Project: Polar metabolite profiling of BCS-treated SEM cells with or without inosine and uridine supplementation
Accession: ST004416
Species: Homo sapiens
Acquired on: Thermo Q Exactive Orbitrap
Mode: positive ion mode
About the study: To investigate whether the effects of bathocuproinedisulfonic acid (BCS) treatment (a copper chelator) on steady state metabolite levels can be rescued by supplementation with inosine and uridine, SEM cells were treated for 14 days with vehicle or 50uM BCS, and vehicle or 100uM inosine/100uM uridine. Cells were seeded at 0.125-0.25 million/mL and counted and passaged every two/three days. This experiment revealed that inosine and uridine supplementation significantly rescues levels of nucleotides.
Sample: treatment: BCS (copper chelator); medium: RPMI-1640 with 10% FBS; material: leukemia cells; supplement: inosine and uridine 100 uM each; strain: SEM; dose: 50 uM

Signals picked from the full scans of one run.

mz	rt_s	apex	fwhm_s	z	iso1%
295.211	639	7.9e4	142	-	-
506.257	639	7.2e4	20	-	-
88.039	639	6.8e4	15	-	-
424.155	639	6.7e4	11	-	-
216.196	639	6.7e4	93	-	-
213.039	639	5.7e4	9	-	-
154.086	639	5.6e4	11	-	-
734.568	639	4.9e4	12	-	-
484.276	641	1.3e5	20	-	-
469.000	641	9.3e4	27	-	-
408.006	641	8.2e4	29	-	-
288.071	641	6.7e4	21	-	-
265.055	641	6.3e4	7	-	-
417.064	641	6.0e4	34	-	-
204.050	641	5.1e4	15	-	-
482.997	642	1.6e5	32	-	-
400.305	642	7.2e4	81	-	-
268.967	642	6.3e4	25	-	-
117.102	642	5.8e4	15	-	-
294.115	642	4.9e4	12	-	-
290.146	643	8.2e4	13	-	-
368.315	643	6.5e4	7	-	-
388.253	643	5.8e4	13	-	-
323.060	643	5.5e4	21	-	-
404.025	644	3.3e5	21	-	-
334.984	644	1.3e5	32	-	-
560.126	644	9.0e4	26	-	-
299.037	644	9.0e4	23	-	-
329.032	644	7.8e4	23	-	-
196.982	644	7.2e4	29	-	-
426.007	644	7.1e4	13	-	-
462.992	645	4.5e5	30	1	19
461.996	645	1.3e5	26	-	-
415.028	645	9.9e4	29	-	-
404.103	645	9.6e4	13	-	-
542.116	645	7.5e4	28	-	-
350.326	645	6.6e4	32	-	-
449.104	645	6.4e4	11	-	-
455.021	645	6.2e4	8	-	-
163.148	645	4.7e4	12	-	-
246.985	646	7.1e5	58	-	-
330.029	646	2.7e5	32	-	-
354.083	646	1.2e5	21	-	-
409.059	646	9.2e4	15	-	-
113.023	646	9.1e4	15	-	-
477.368	646	7.2e4	136	-	-
304.033	646	5.7e4	11	-	-
269.211	646	5.2e4	14	-	-
181.008	648	5.7e5	32	-	-
449.337	648	8.1e4	93	-	-
283.175	648	7.1e4	151	-	-
458.307	648	6.2e4	82	-	-
525.090	648	6.1e4	13	-	-
313.065	648	5.1e4	8	-	-
112.087	648	4.4e4	9	-	-
428.384	649	1.0e5	257	-	-
72.044	649	5.8e4	124	-	-
332.060	649	5.0e4	12	-	-
175.043	649	4.2e4	12	-	-
238.038	650	3.0e5	16	-	-
447.074	650	8.1e4	50	-	-
438.220	650	6.0e4	32	-	-
403.118	650	5.2e4	17	-	-
493.080	650	5.2e4	19	-	-
161.165	650	4.7e4	13	-	-
393.290	650	4.6e4	13	-	-
340.079	651	1.9e5	11	-	-
445.110	651	9.4e4	27	-	-
431.079	651	8.0e4	40	-	-
349.016	651	7.2e4	18	-	-
401.070	651	5.8e4	21	-	-
478.088	651	5.5e4	11	-	-
176.140	651	5.4e4	12	-	-
155.082	651	5.3e4	45	-	-
384.295	651	5.0e4	18	-	-
343.084	651	5.0e4	6	-	-
167.107	651	4.6e4	12	-	-
389.069	651	4.2e4	18	-	-
333.043	652	3.8e5	43	-	-
88.112	652	2.1e5	118	-	-
427.100	652	2.0e5	29	-	-
746.098	652	1.6e5	15	-	-
449.034	652	1.4e5	14	-	-
204.087	652	5.8e4	12	-	-
387.064	652	5.6e4	8	-	-
169.086	652	5.2e4	12	-	-
231.097	654	1.6e5	13	-	-
383.093	654	8.3e4	36	-	-
100.039	654	5.6e4	30	-	-
426.103	654	5.5e4	13	-	-
183.102	654	5.2e4	27	-	-
152.071	654	5.2e4	11	-	-
364.098	655	6.5e5	15	-	-
291.032	655	3.6e5	15	-	-
477.085	655	2.8e5	25	-	-
338.071	655	2.3e5	27	-	-
450.066	655	1.5e5	25	-	-
444.079	655	1.5e5	13	-	-
740.010	655	1.1e5	18	-	-
392.062	655	9.4e4	39	-	-
359.058	655	9.2e4	48	-	-
214.032	655	8.6e4	70	-	-
360.053	655	7.1e4	33	-	-
314.108	655	6.9e4	21	-	-
162.040	655	6.0e4	22	-	-
458.114	655	5.4e4	40	-	-
106.086	655	5.3e4	27	-	-
242.066	655	5.3e4	19	-	-
524.106	655	5.2e4	12	-	-
287.038	655	5.1e4	13	-	-
118.065	655	5.0e4	7	-	-
502.244	655	4.7e4	14	-	-
375.053	655	4.3e4	11	-	-
328.086	656	2.9e5	47	-	-
233.027	656	2.5e5	15	-	-
432.055	656	1.3e5	22	-	-
529.080	656	9.1e4	27	-	-
246.001	656	6.5e4	33	-	-
485.013	656	5.6e4	11	-	-
233.066	656	4.8e4	31	-	-
340.348	656	4.7e4	24	-	-
303.032	657	2.4e5	18	-	-
174.998	657	1.4e5	21	-	-
507.098	657	1.3e5	21	-	-
265.111	657	7.4e4	54	-	-
310.310	657	6.2e4	121	-	-
351.054	657	6.2e4	19	-	-
472.047	657	5.5e4	16	-	-
332.044	657	5.1e4	8	-	-
761.990	657	4.9e4	11	-	-
196.061	657	4.9e4	20	-	-
337.076	657	4.8e4	7	-	-
193.008	658	5.9e4	17	-	-
255.008	659	8.6e4	19	-	-
247.045	659	8.0e4	22	-	-
271.226	659	5.2e4	18	-	-
167.034	659	4.5e4	125	-	-
163.050	659	4.3e4	13	-	-
229.045	661	1.9e5	19	-	-
345.042	661	1.1e5	22	-	-
211.019	661	9.3e4	19	-	-
200.040	661	5.8e4	11	-	-
537.192	661	4.8e4	14	-	-
438.095	661	4.7e4	25	-	-
307.077	662	5.6e5	15	1	13
190.035	662	5.1e5	89	-	-
158.986	662	1.1e5	15	-	-
157.989	662	1.1e5	15	-	-
197.023	662	5.7e4	9	-	-
236.124	662	5.5e4	12	-	-
166.065	662	5.4e4	13	-	-
139.988	662	4.9e4	8	-	-
388.048	663	1.4e5	20	-	-
340.087	663	1.4e5	24	-	-
270.002	663	1.3e5	15	-	-
400.088	663	1.2e5	22	-	-
82.014	663	9.8e4	20	-	-
269.038	663	7.1e4	13	-	-
495.096	663	6.9e4	20	-	-
240.142	663	4.3e4	11	-	-
170.092	664	5.4e5	74	-	-
123.040	664	5.3e5	22	1	12
195.025	664	3.7e5	15	-	-
236.051	664	1.2e5	13	-	-
115.964	664	1.0e5	15	-	-
199.015	664	6.7e4	13	-	-
271.997	664	5.3e4	11	-	-
154.086	664	4.9e4	72	-	-
681.482	664	4.0e4	9	-	-
619.166	665	3.2e5	14	1	21
156.991	665	2.6e5	15	-	-
228.975	665	2.3e5	13	-	-
230.971	665	1.1e5	12	-	-
269.211	665	5.6e4	28	-	-
229.973	665	5.3e4	9	-	-
169.086	665	5.2e4	124	-	-
168.066	665	4.9e4	19	-	-
137.071	665	4.9e4	26	-	-
251.046	665	4.8e4	27	-	-
746.604	665	4.4e4	12	-	-
225.072	667	4.7e5	70	-	-
277.103	667	2.8e5	14	-	-
231.061	667	1.3e5	64	-	-
175.144	667	1.2e5	21	-	-
590.090	667	8.9e4	14	-	-
310.087	667	7.4e4	11	-	-
152.071	667	6.3e4	6	-	-
675.085	667	6.3e4	12	-	-
613.158	667	6.0e4	12	-	-
117.113	667	5.7e4	21	-	-
172.097	667	5.7e4	30	-	-
322.295	667	5.6e4	31	-	-
254.084	667	5.0e4	5	-	-
259.092	668	9.3e4	18	-	-
286.055	668	7.2e4	44	-	-
144.029	668	6.6e4	46	-	-
258.061	668	5.1e4	13	-	-
448.233	668	5.1e4	7	-	-
212.087	668	5.0e4	9	-	-
212.056	668	4.7e4	15	-	-
